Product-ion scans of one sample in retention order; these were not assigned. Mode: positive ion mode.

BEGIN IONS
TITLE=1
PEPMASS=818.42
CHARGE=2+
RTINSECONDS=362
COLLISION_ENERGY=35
439.86 5
441.99 6
472.34 8
665.83 15
666.48 7
679.98 47
687.88 7
722.42 8
727.65 5
736.49 68
743.96 4
744.64 15
769.09 4
777.99 54
786.61 100
800.71 9
801.60 14
808.47 6
994.43 10
1065.41 13
1066.53 9
1164.43 43
1165.40 14
1221.46 13
1222.68 8
1358.58 8
END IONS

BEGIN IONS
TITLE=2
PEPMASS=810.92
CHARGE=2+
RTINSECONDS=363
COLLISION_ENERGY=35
666.07 13
679.81 29
680.47 25
722.55 13
727.72 5
736.53 100
737.42 12
787.77 12
788.64 12
793.21 6
794.01 5
994.48 5
1065.41 7
1164.49 16
1165.53 10
1221.45 6
END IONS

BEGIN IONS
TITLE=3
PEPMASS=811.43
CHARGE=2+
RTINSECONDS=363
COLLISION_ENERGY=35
666.24 13
680.36 65
722.82 13
736.42 26
737.07 100
788.47 23
793.29 6
793.99 7
995.39 4
1065.41 4
1066.49 7
1164.50 10
1165.47 17
1166.52 4
1222.55 8
END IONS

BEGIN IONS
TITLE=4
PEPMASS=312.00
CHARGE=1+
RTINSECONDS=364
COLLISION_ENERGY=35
177.08 5
203.96 17
205.95 9
210.07 5
211.15 6
246.05 53
247.11 9
248.09 31
269.90 50
284.01 100
END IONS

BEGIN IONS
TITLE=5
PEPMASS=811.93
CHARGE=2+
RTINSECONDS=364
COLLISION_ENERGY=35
666.17 7
666.99 16
680.13 28
680.94 56
722.64 7
723.51 18
728.70 7
736.67 38
737.33 100
738.01 27
789.05 33
793.78 7
794.53 8
802.35 4
1066.50 7
1067.53 9
1164.50 6
1165.57 14
1166.53 18
1167.55 5
1222.57 6
1223.51 9
END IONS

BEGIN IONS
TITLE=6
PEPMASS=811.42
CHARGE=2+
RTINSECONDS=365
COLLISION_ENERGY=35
666.60 8
680.25 37
680.98 10
722.92 10
736.96 100
788.51 19
794.04 7
1066.45 8
1164.42 5
1165.47 14
1166.57 4
1222.60 6
END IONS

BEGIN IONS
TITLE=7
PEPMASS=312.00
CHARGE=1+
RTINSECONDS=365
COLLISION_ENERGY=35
176.99 6
204.04 20
205.98 9
210.11 5
211.07 7
246.03 57
247.10 11
248.08 29
249.15 4
269.85 48
283.94 100
END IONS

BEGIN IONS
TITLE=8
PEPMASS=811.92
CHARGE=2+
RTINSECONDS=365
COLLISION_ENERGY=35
666.05 8
666.97 15
680.16 22
680.99 52
723.21 15
728.24 4
736.76 43
737.53 100
738.39 4
788.82 25
789.43 5
794.16 12
1066.47 7
1067.48 6
1164.51 5
1165.48 12
1166.47 18
1223.48 7
END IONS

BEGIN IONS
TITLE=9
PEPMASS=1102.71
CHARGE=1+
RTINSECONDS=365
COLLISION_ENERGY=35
339.16 6
391.28 7
485.25 23
486.25 17
487.39 7
607.35 5
608.29 5
647.25 25
648.29 37
665.35 87
666.30 100
892.30 13
893.38 12
971.36 8
989.49 8
1043.44 4
1044.42 33
1074.27 4
1084.61 45
END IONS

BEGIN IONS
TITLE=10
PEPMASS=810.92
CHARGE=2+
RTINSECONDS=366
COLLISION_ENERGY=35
666.11 15
680.04 51
680.99 5
722.42 9
723.05 6
727.70 6
736.54 100
737.40 9
787.80 10
788.49 11
793.21 8
994.43 4
1065.47 8
1164.46 20
1165.54 9
1221.53 6
1222.51 6
END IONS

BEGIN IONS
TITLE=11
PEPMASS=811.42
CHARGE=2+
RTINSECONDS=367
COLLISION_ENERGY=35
666.61 11
679.81 10
680.46 51
681.33 7
722.81 14
723.45 4
727.79 5
736.77 100
737.48 30
788.50 26
793.35 5
794.02 5
1066.62 8
1164.63 11
1165.55 16
1166.64 6
1222.50 6
END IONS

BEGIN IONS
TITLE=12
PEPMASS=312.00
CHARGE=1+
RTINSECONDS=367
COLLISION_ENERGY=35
177.04 6
204.01 21
205.99 10
211.11 8
246.01 60
247.10 9
248.06 30
269.91 51
284.00 100
END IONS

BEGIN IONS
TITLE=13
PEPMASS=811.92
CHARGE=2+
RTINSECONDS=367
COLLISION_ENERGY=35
666.28 11
667.02 10
680.19 30
681.02 65
722.69 6
723.48 18
728.18 5
728.93 4
736.91 77
737.55 100
738.45 5
788.91 40
794.03 19
802.37 7
1066.51 7
1067.49 4
1164.45 5
1165.51 13
1166.54 23
1222.51 8
1223.48 7
END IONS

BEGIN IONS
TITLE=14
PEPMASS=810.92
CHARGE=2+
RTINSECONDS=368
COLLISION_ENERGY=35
666.06 14
680.06 55
680.92 5
722.60 13
727.67 6
736.58 100
737.45 8
788.08 17
793.20 8
994.49 4
1065.41 8
1164.53 20
1165.55 9
1221.59 8
1222.55 4
END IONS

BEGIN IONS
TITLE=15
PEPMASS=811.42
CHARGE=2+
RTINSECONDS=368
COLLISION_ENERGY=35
666.29 11
680.26 39
680.99 11
722.93 15
736.92 100
788.50 18
793.79 7
1066.44 6
1164.51 7
1165.54 14
1222.55 7
END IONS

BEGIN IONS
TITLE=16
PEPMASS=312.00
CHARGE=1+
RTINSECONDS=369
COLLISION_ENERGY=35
177.04 5
203.99 16
206.02 10
210.13 6
211.12 7
246.04 57
247.07 8
248.05 29
249.09 4
269.86 52
284.01 100
END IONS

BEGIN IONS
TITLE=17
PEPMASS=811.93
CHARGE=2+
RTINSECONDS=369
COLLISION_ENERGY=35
666.06 5
666.91 12
680.17 22
680.96 40
723.22 14
728.29 6
736.66 26
737.47 100
788.81 18
789.53 6
793.92 9
1066.43 5
1164.47 4
1165.49 11
1166.57 14
1223.53 8
END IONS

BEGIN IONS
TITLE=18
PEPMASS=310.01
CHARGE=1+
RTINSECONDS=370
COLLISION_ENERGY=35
177.02 4
202.06 9
204.10 21
208.09 4
209.03 5
244.06 25
245.20 6
246.05 51
247.03 7
267.93 51
282.01 100
END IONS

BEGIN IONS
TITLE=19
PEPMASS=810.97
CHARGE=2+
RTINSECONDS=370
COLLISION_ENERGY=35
665.80 8
666.57 4
680.05 50
722.35 8
723.06 8
727.68 5
736.56 100
737.46 8
787.77 10
788.46 10
793.07 7
1065.40 7
1164.43 14
1165.52 10
1221.58 6
1222.48 4
END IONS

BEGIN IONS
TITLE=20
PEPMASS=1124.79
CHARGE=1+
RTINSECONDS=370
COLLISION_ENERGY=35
995.62 9
1065.42 9
1066.58 100
1067.53 16
1096.70 5
1106.68 22
1107.56 6
END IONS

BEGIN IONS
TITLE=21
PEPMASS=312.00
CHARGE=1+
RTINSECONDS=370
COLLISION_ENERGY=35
177.02 5
204.04 20
206.10 10
211.14 6
246.13 54
247.11 9
248.05 33
270.01 36
284.07 100
END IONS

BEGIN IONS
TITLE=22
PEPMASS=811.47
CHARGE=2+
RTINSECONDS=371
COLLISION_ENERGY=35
666.24 11
680.23 42
680.99 14
722.84 12
728.50 5
736.77 100
737.46 30
788.32 18
789.02 8
793.65 12
995.42 4
1065.44 4
1066.46 7
1164.47 9
1165.49 19
1166.53 6
1222.49 7
END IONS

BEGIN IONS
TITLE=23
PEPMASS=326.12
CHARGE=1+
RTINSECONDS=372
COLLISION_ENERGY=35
145.19 5
146.14 4
162.94 8
164.04 5
254.16 10
259.29 6
260.05 9
269.15 6
272.03 29
281.98 7
289.18 19
290.00 100
308.17 5
END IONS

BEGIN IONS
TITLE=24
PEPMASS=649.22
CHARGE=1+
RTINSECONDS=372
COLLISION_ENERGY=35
241.32 8
247.00 5
270.77 9
288.75 12
324.50 8
325.15 100
486.46 14
END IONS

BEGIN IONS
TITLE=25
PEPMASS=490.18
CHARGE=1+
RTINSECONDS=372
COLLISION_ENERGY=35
148.02 100
END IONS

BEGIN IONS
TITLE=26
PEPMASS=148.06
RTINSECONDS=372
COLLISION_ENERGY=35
102.11 21
130.06 100
END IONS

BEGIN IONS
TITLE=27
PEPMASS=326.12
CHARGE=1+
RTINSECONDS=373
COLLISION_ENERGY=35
128.01 7
146.03 5
162.96 6
164.07 11
224.01 6
254.17 9
260.04 7
271.31 4
272.14 25
282.11 20
288.76 4
289.76 100
308.20 5
END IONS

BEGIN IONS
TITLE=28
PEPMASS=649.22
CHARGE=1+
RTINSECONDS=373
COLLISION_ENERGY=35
253.09 6
258.86 4
271.20 6
288.71 33
307.18 7
324.97 100
329.22 7
486.65 18
END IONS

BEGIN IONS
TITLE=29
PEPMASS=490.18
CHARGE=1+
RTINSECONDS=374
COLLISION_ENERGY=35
148.15 100
END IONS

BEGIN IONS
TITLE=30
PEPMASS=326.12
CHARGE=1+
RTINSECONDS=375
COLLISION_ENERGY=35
127.09 5
128.07 4
144.91 5
146.06 4
162.93 7
164.02 8
254.08 9
259.85 13
269.23 4
271.96 29
282.11 5
289.27 18
289.91 100
308.06 7
END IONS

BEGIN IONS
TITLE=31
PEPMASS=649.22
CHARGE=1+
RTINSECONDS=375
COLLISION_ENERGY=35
211.19 10
253.33 9
258.87 15
271.12 35
288.58 23
289.19 35
305.89 6
324.17 9
324.90 100
420.07 13
469.43 10
486.33 23
487.03 19
617.13 8
619.50 7
621.04 7
END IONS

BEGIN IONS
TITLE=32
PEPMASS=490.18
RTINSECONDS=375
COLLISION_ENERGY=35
148.13 100
END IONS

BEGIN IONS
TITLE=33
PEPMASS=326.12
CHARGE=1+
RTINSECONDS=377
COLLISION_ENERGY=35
127.12 7
128.09 4
146.03 7
162.86 8
164.06 6
248.17 5
253.98 9
259.82 16
269.30 6
270.31 4
272.05 19
282.08 13
289.19 14
289.91 100
307.99 10
END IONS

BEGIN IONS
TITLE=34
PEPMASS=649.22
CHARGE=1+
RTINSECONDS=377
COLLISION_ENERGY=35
260.77 11
288.51 8
325.06 100
486.55 10
631.43 8
END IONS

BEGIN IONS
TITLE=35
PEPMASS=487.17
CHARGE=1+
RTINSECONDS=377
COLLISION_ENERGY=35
253.09 7
258.59 5
270.95 9
284.18 5
289.14 41
314.91 5
323.88 4
324.97 100
375.24 6
417.13 11
449.24 4
468.50 8
469.25 7
END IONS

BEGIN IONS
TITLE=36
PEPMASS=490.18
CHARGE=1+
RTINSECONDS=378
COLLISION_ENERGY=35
148.04 100
END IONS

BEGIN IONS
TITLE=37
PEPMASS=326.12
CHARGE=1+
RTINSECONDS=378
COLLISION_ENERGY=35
127.24 6
144.91 5
146.04 8
162.92 8
164.06 9
224.10 5
248.20 4
254.15 13
259.44 7
260.17 8
269.25 7
270.24 6
272.04 31
282.14 18
289.44 36
290.06 100
308.00 8
END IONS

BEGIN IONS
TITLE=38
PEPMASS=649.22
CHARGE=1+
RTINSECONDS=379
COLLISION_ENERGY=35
182.94 10
194.80 26
217.10 11
240.76 10
271.12 15
288.81 63
324.84 100
342.63 13
467.19 31
485.43 39
486.58 92
593.42 12
END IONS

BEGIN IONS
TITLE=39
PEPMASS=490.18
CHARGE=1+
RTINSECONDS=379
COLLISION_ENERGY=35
148.04 100
471.85 4
END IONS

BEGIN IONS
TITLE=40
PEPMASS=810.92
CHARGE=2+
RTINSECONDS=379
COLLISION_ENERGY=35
666.07 16
679.81 25
680.46 22
722.49 11
727.72 4
736.55 100
737.49 7
788.05 16
792.88 5
793.63 6
1065.45 7
1164.54 17
1165.50 10
1221.49 7
END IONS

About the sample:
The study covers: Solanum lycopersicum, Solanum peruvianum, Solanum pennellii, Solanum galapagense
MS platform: LTQ-FT (Thermo Fisher Scientific)
Run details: organism: Solanum lycopersicum; tissue: fruit; cultivar: Furikoma
Dataset: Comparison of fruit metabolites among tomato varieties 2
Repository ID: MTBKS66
